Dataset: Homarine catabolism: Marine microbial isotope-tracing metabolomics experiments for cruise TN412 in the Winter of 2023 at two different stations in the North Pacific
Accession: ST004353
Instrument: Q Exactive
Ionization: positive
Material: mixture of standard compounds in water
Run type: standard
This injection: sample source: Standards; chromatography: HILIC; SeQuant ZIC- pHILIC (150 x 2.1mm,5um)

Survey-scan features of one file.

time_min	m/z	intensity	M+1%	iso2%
2.28	231.086	1.2e6	11	-
2.28	290.123	6.5e5	9	-
2.28	192.991	5.7e5	-	-
2.28	336.111	3.6e5	-	-
2.29	264.144	8.5e6	13	-
2.29	85.029	5.1e6	5	-
2.29	134.081	4.0e6	4	-
2.29	117.055	2.9e6	5	-
2.29	247.167	1.7e6	13	-
2.29	239.139	1.7e6	12	-
2.29	241.068	1.6e6	-	-
2.29	236.113	1.1e6	11	-
2.29	124.087	1.0e6	6	-
2.29	120.066	9.3e5	-	-
2.29	191.029	6.1e5	-	-
2.29	129.055	4.0e5	-	-
2.31	211.058	1.2e6	8	-
2.31	221.185	9.5e5	12	-
2.32	234.097	4.6e5	10	-
2.34	206.102	4.9e6	9	1
2.34	87.045	4.1e6	4	-
2.34	234.134	2.0e6	10	-
2.34	189.076	1.5e6	9	-
2.34	118.087	1.0e6	-	-
2.34	104.071	9.0e5	-	-
2.34	103.039	5.1e5	-	-
2.34	171.065	4.5e5	11	-
2.35	298.097	4.7e6	12	4
2.37	136.062	3.9e5	-	-
2.42	220.082	7.3e5	8	-
2.46	83.061	7.8e5	-	-
2.46	88.076	4.0e5	-	-
2.66	98.072	1.9e6	-	-
2.66	123.041	1.1e6	-	-
2.66	73.077	1.1e6	-	-
2.66	112.087	9.7e5	-	-
2.66	101.071	6.5e5	-	-
2.66	110.072	5.1e5	-	-
2.66	122.072	5.0e5	-	-
2.66	140.082	4.6e5	-	-
2.66	137.082	3.8e5	-	-
2.72	85.077	6.1e5	-	-
2.97	127.050	9.1e5	-	-
3.00	96.089	3.6e5	-	-
3.12	85.077	4.8e5	-	-
3.15	92.037	1.0e6	-	-
3.20	98.072	1.4e6	-	-
3.20	85.077	7.1e5	-	-
3.23	105.055	4.0e5	-	-
3.24	213.073	7.6e5	-	-
3.33	95.086	5.0e6	-	-
3.35	112.087	5.4e5	-	-
3.38	98.072	2.7e6	-	-
3.38	73.077	2.1e6	-	-
3.38	122.072	1.1e6	-	-
3.38	97.077	1.1e6	-	-
3.38	101.071	1.0e6	-	-
3.38	110.072	9.4e5	-	-
3.38	137.082	7.5e5	-	-
3.38	125.082	6.2e5	-	-
3.38	136.087	5.6e5	-	-
3.38	151.098	5.5e5	-	-
3.38	84.056	4.6e5	-	-
3.38	179.093	4.3e5	-	-
3.38	154.098	4.1e5	-	-
3.38	95.061	4.1e5	-	-
3.38	123.067	4.0e5	-	-
3.38	163.098	3.9e5	-	-
3.38	149.082	3.9e5	-	-
3.41	85.077	5.3e5	-	-
3.44	141.079	4.8e5	8	-
3.44	81.045	4.2e5	-	-
3.46	140.082	4.1e7	7	-
3.46	103.055	4.9e5	-	-
3.63	98.072	1.6e6	-	-
3.63	92.037	1.0e6	-	-
3.63	73.077	5.9e5	-	-
3.63	112.087	5.7e5	-	-
3.64	91.055	9.9e5	-	-
3.64	128.954	8.8e5	-	-
3.64	85.077	7.3e5	-	-
3.66	118.065	2.1e6	-	-
3.67	166.123	6.3e7	11	-
3.67	121.065	1.1e7	9	-
3.67	103.055	1.1e6	12	-
3.67	93.070	4.9e5	-	-
3.72	581.219	4.3e5	28	-
3.75	83.061	9.2e5	6	-
3.75	137.065	5.5e5	-	-
3.84	252.109	4.2e7	-	-
3.84	103.055	6.3e5	-	-
3.87	98.072	2.2e6	-	-
3.87	73.077	1.9e6	-	-
3.87	112.087	1.6e6	-	-
3.87	122.072	9.4e5	-	-
3.87	110.072	8.7e5	-	-
3.87	101.071	7.1e5	-	-
3.87	97.077	6.8e5	-	-
3.87	137.082	6.7e5	-	-
3.87	151.098	5.7e5	-	-
3.87	136.087	5.5e5	-	-
3.87	149.082	4.1e5	-	-
3.87	84.056	3.9e5	-	-
3.90	253.106	6.0e5	-	-
3.95	136.062	1.2e7	6	-
3.98	253.113	4.6e6	-	-
3.98	92.037	1.0e6	-	-
3.99	98.072	2.2e6	-	-
3.99	73.077	7.4e5	-	-
3.99	112.087	7.4e5	-	-
4.02	85.077	1.0e6	-	-
4.02	103.087	5.6e5	-	-
4.07	96.089	4.1e5	-	-
4.08	112.112	5.5e7	-	-
4.30	83.061	7.2e5	-	-
4.45	83.061	8.0e5	-	-
4.54	85.077	5.0e5	-	-
4.55	88.076	3.7e5	-	-
4.58	265.004	5.3e5	-	-
4.66	85.077	7.1e5	-	-
4.72	98.072	1.5e6	5	-
4.72	85.077	6.9e5	-	-
4.78	137.046	2.8e6	5	-
4.80	104.071	1.0e6	6	-
4.92	85.077	5.7e5	-	-
5.14	232.154	3.5e7	12	-
5.22	98.072	2.0e6	4	-
5.24	85.077	6.9e5	-	-
5.24	103.087	3.6e5	-	-
5.25	92.037	1.1e6	-	-
5.26	113.116	4.2e6	-	-
5.33	521.097	7.1e5	16	-
5.33	119.036	6.1e5	7	-
5.34	137.059	1.7e6	-	-
5.36	85.077	7.2e5	-	-
5.36	112.087	5.2e5	-	-
5.37	136.062	9.9e7	6	-
5.37	386.043	1.5e6	-	-
5.40	128.954	5.0e5	-	-
5.46	118.087	8.4e5	-	-
5.60	112.087	5.5e5	-	-
5.60	110.072	4.0e5	-	-
5.71	73.077	9.8e5	-	-
5.72	136.048	8.1e5	7	-
5.74	114.066	6.5e7	5	-
5.74	227.125	2.0e6	8	-
5.75	115.064	7.6e5	6	-
5.77	364.047	6.9e5	8	-
5.89	92.037	1.1e6	-	-
5.94	338.342	1.1e6	-	-
5.94	136.994	9.1e5	4	-
6.01	83.061	8.4e5	-	-
6.03	98.072	2.6e6	4	-
6.03	73.077	1.7e6	-	-
6.03	112.087	1.4e6	-	-
6.03	122.072	1.2e6	-	-
6.03	140.082	1.2e6	-	-
6.03	110.072	9.5e5	-	-
6.03	137.082	8.8e5	-	-
6.03	125.082	8.3e5	-	-
6.03	101.071	8.2e5	-	-
6.03	97.077	7.4e5	-	-
6.03	84.056	6.8e5	-	-
6.03	136.087	6.5e5	-	-
6.03	151.098	5.9e5	-	-
6.03	179.093	5.4e5	-	-
6.03	149.082	4.7e5	-	-
6.03	123.067	4.7e5	-	-
6.03	163.098	4.5e5	-	-
6.03	164.093	4.2e5	-	-
6.03	154.098	3.9e5	-	-
6.03	152.082	3.7e5	-	-
6.03	193.109	3.6e5	-	-
6.10	276.196	8.2e5	-	-
6.13	83.061	6.3e5	-	-
6.16	268.015	5.7e5	-	-
6.23	88.076	4.0e5	-	-
6.24	123.041	6.3e5	-	-
6.26	250.988	8.4e6	2	-
6.29	98.072	5.3e6	4	-
6.29	73.077	5.1e6	-	-
6.29	112.087	2.8e6	-	-
6.29	101.071	1.7e6	-	-
6.29	140.082	1.4e6	-	-
6.29	97.077	1.4e6	-	-
6.29	122.072	1.3e6	-	-
6.29	110.072	1.2e6	-	-
6.29	137.082	1.2e6	-	-
6.29	124.087	1.1e6	7	-
6.29	125.082	1.1e6	-	-
6.29	85.077	7.4e5	-	-
6.29	151.098	7.3e5	-	-
6.29	84.056	7.0e5	-	-
6.29	136.087	6.9e5	-	-
6.29	103.087	5.8e5	-	-
6.29	95.061	5.6e5	-	-
6.29	154.098	5.6e5	-	-
6.29	128.082	5.1e5	-	-
6.29	113.071	4.8e5	-	-
6.29	117.066	4.8e5	-	-
6.29	139.098	4.7e5	-	-
6.29	179.093	4.7e5	-	-
6.29	163.098	4.6e5	-	-
6.29	89.072	4.3e5	-	-
6.29	149.082	4.3e5	-	-
6.29	155.093	4.2e5	-	-
6.29	99.056	4.2e5	-	-
6.29	123.067	4.2e5	-	-
6.29	164.093	4.1e5	-	-
6.29	152.082	4.1e5	-	-
6.29	126.066	3.9e5	-	-
6.29	125.071	3.9e5	-	-
6.29	87.056	3.9e5	-	-
6.29	138.066	3.6e5	-	-
6.42	60.082	8.5e5	10	-
6.47	83.061	9.9e5	-	-
6.51	98.072	2.9e6	5	-
6.51	73.077	2.3e6	-	-
6.51	112.087	2.1e6	-	-
6.51	97.077	1.1e6	-	-
6.51	101.071	9.4e5	-	-
6.51	140.082	9.0e5	-	-
6.51	110.072	8.9e5	-	-
6.51	122.072	8.6e5	-	-
6.51	137.082	6.9e5	-	-
6.51	94.046	5.5e5	-	-
6.51	136.087	5.1e5	-	-
6.51	151.098	5.0e5	-	-
6.51	123.067	4.0e5	-	-
6.51	154.098	3.7e5	-	-
6.51	149.082	3.6e5	-	-
6.53	247.167	4.4e5	-	-
6.58	61.040	7.7e6	1	-
6.65	85.077	6.8e5	-	-
6.68	239.139	9.2e5	13	-
6.76	218.139	3.7e7	11	1
6.85	102.055	4.7e5	-	-
6.90	98.072	1.5e6	-	-
6.91	73.077	9.0e5	-	-
6.91	101.071	4.9e5	-	-
6.91	85.077	4.0e5	-	-
7.02	98.072	1.5e6	-	-
7.02	112.087	9.2e5	-	-
7.02	124.087	5.5e5	-	-
7.02	97.077	5.1e5	-	-
7.02	110.072	4.8e5	-	-
7.02	140.082	4.7e5	-	-
7.02	137.082	3.7e5	-	-
7.03	62.061	4.4e5	-	-
7.35	128.070	3.8e5	-	-
7.37	144.102	1.5e7	8	-
7.37	102.055	3.8e6	5	-
7.39	84.045	3.0e6	-	-
7.43	128.070	1.7e6	6	-
7.45	166.035	3.6e5	-	-
7.46	85.077	5.6e5	-	-
7.51	85.051	6.6e5	-	-
7.54	127.073	1.2e8	3	-
7.54	310.129	4.7e6	9	5
7.54	128.070	2.6e6	-	-
7.54	287.127	5.2e5	-	-
7.54	338.161	4.3e5	14	42
7.54	242.117	3.9e5	-	-
7.55	184.064	5.3e7	5	5
7.55	206.046	4.0e6	6	4
7.55	104.107	2.0e6	6	-
7.55	377.053	1.0e6	-	-
7.55	389.102	6.8e5	11	6
7.55	222.020	4.9e5	-	-
7.60	229.122	5.6e5	12	-
7.62	207.062	5.5e5	-	-
7.65	171.113	2.2e6	-	-
7.75	118.087	1.7e6	-	-
7.77	92.037	8.8e5	-	-
7.77	83.061	7.1e5	-	-
7.83	73.077	6.9e5	-	-
7.83	112.087	5.7e5	-	-
7.86	92.037	9.7e5	7	-
7.89	179.005	1.2e8	5	-
7.91	118.065	1.2e6	-	-
7.95	85.077	7.0e5	-	-
7.95	102.128	4.7e5	-	-
8.01	62.061	5.1e5	-	-
8.03	204.123	8.0e7	10	1
8.03	102.128	5.8e5	-	-
8.04	85.029	7.8e5	7	-
8.06	74.097	1.2e6	-	-
8.07	86.097	2.8e6	6	-
8.07	83.061	7.1e5	-	-
8.07	94.046	5.0e5	-	-
8.09	132.102	7.2e6	7	-
8.09	92.037	7.9e5	-	-
8.21	234.077	1.2e6	-	-
8.21	194.085	4.8e5	-	-
8.22	150.058	1.0e7	6	5
8.22	133.032	2.5e6	6	5
8.24	92.037	7.3e5	-	-
8.24	104.053	7.1e5	5	-
8.27	94.046	5.1e5	-	-
8.29	212.095	1.7e7	-	-
8.32	98.072	1.4e6	4	-
8.32	73.077	9.4e5	-	-
8.32	112.087	9.3e5	-	-
8.32	83.061	6.4e5	-	-
8.32	101.071	5.2e5	-	-
8.32	122.072	5.1e5	-	-
8.32	110.072	4.9e5	-	-
8.32	97.077	4.8e5	-	-
8.32	140.082	4.7e5	-	-
8.35	130.050	9.0e5	6	-
8.35	168.051	3.9e5	11	16
8.35	209.077	3.9e5	13	-
8.39	114.092	3.9e5	-	-
8.41	137.046	2.0e7	6	-
8.41	118.065	1.3e6	-	-
8.41	307.044	3.9e5	15	-
8.42	269.088	4.7e6	10	2
8.42	291.070	4.1e6	10	1
8.45	94.046	5.1e5	-	-
8.51	98.072	1.4e6	-	-
8.51	73.077	9.8e5	-	-
8.51	112.087	7.3e5	-	-
8.51	101.071	4.7e5	-	-
8.51	140.082	4.2e5	-	-
8.53	92.037	7.5e5	-	-
8.59	138.055	1.5e7	7	-
8.60	73.077	6.5e6	-	-
8.60	98.072	6.5e6	-	-
8.60	112.087	4.8e6	-	-
8.60	97.077	2.4e6	-	-
8.60	101.071	2.3e6	-	-
8.60	140.082	2.1e6	-	-
8.60	110.072	1.8e6	-	-
8.60	122.072	1.6e6	-	-
8.60	137.082	1.6e6	-	-
8.60	124.087	1.5e6	-	-
8.60	102.067	1.3e6	-	-
8.60	84.056	1.1e6	-	-
8.60	83.061	1.0e6	-	-
8.60	136.087	1.0e6	-	-
8.60	126.066	9.4e5	-	-
8.60	123.067	9.1e5	-	-
8.60	179.093	8.5e5	-	-
8.60	95.061	8.5e5	-	-
8.60	143.082	8.3e5	-	-
8.60	114.067	8.2e5	-	-
8.60	94.046	8.1e5	-	-
8.60	113.071	7.5e5	-	-
8.60	85.077	7.4e5	-	-
8.60	99.056	7.3e5	-	-
8.60	232.155	7.2e5	-	-
8.60	163.098	6.8e5	-	-
8.60	125.071	6.6e5	-	-
8.60	152.082	6.5e5	-	-
8.60	149.082	6.5e5	-	-
8.60	164.093	6.3e5	-	-
8.60	218.139	6.1e5	-	-
8.60	125.082	5.8e5	-	-
8.60	86.061	5.8e5	-	-
8.60	136.062	5.6e5	-	-
8.60	128.082	5.4e5	-	-
8.60	166.098	4.9e5	-	-
8.60	108.056	4.6e5	-	-
8.60	111.056	4.5e5	-	-
8.60	89.072	4.5e5	-	-
8.60	111.092	4.5e5	-	-
8.60	100.051	4.4e5	-	-
8.60	126.103	4.2e5	-	-
8.60	165.114	4.2e5	-	-
8.60	139.098	4.1e5	-	-
8.60	127.087	3.9e5	-	-
8.60	157.097	3.9e5	-	-
8.60	100.040	3.8e5	-	-
8.60	75.056	3.8e5	-	-
8.60	206.104	3.7e5	-	-
8.70	148.061	4.8e5	-	-
8.74	98.072	2.1e6	-	-
8.74	73.077	1.5e6	-	-
8.74	112.087	1.5e6	-	-
8.74	140.082	8.0e5	-	-
8.74	137.082	7.6e5	-	-
8.74	125.038	6.9e5	-	-
8.74	101.071	6.6e5	-	-
8.74	84.056	5.8e5	-	-
8.74	123.067	5.7e5	-	-
8.74	136.087	5.2e5	-	-
8.74	179.093	4.7e5	-	-
8.74	102.067	3.8e5	-	-
8.74	141.066	3.6e5	-	-
8.77	110.072	9.5e5	-	-
8.77	122.072	9.0e5	-	-
8.77	97.077	8.4e5	-	-
8.77	151.098	5.4e5	-	-
8.77	149.082	3.8e5	-	-
8.79	266.124	2.4e6	10	-
8.88	73.077	4.2e6	-	-
8.88	98.072	4.0e6	-	-
8.88	112.087	2.9e6	-	-
8.88	97.077	1.5e6	-	-
8.88	101.071	1.4e6	-	-
